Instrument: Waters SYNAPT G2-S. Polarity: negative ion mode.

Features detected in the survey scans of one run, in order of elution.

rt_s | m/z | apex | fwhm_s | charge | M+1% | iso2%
361 | 199.096 | 1.0e3 | 7 | - | - | -
361 | 409.182 | 1.0e3 | 17 | - | - | -
361 | 217.016 | 9.5e2 | 11 | - | - | -
361 | 229.016 | 9.5e2 | 7 | - | - | -
361 | 367.172 | 9.4e2 | 5 | - | - | -
361 | 230.138 | 9.1e2 | 4 | - | - | -
361 | 391.146 | 8.1e2 | 5 | - | - | -
361 | 197.153 | 8.0e2 | 5 | - | - | -
361 | 607.119 | 8.0e2 | 11 | - | - | -
361 | 332.149 | 7.8e2 | 6 | - | - | -
361 | 451.211 | 7.0e2 | 6 | - | - | -
361 | 378.155 | 6.5e2 | 7 | - | - | -
361 | 232.993 | 6.3e2 | 10 | - | - | -
361 | 232.974 | 5.9e2 | 25 | - | - | -
361 | 379.172 | 5.1e2 | 5 | - | - | -
361 | 297.133 | 4.9e2 | 9 | - | - | -
361 | 411.161 | 4.7e2 | 8 | - | - | -
361 | 339.040 | 3.9e2 | 8 | - | - | -
361 | 409.144 | 3.3e2 | 25 | - | - | -
361 | 315.179 | 3.3e2 | 13 | - | - | -
361 | 261.005 | 3.2e2 | 9 | - | - | -
361 | 381.187 | 2.8e2 | 16 | - | - | -
361 | 1033.191 | 2.7e2 | 8 | - | - | -
362 | 281.137 | 2.8e3 | 13 | - | - | -
362 | 541.021 | 1.5e3 | 10 | 1 | 21 | -
362 | 432.219 | 1.4e3 | 4 | - | - | -
362 | 282.134 | 1.4e3 | 3 | - | - | -
362 | 411.196 | 1.4e3 | 5 | - | - | -
362 | 463.100 | 1.3e3 | 7 | - | - | -
362 | 495.216 | 1.2e3 | 6 | - | - | -
362 | 463.154 | 1.1e3 | 7 | - | - | -
362 | 270.168 | 8.6e2 | 7 | - | - | -
362 | 313.162 | 5.0e2 | 11 | - | - | -
362 | 477.098 | 4.7e2 | 6 | - | - | -
362 | 162.022 | 4.0e2 | 15 | - | - | -
362 | 554.095 | 3.6e2 | 6 | - | - | -
363 | 431.222 | 2.1e3 | 4 | - | - | -
363 | 385.182 | 1.5e3 | 4 | - | - | -
363 | 375.198 | 1.4e3 | 7 | - | - | -
363 | 332.114 | 6.6e2 | 7 | - | - | -
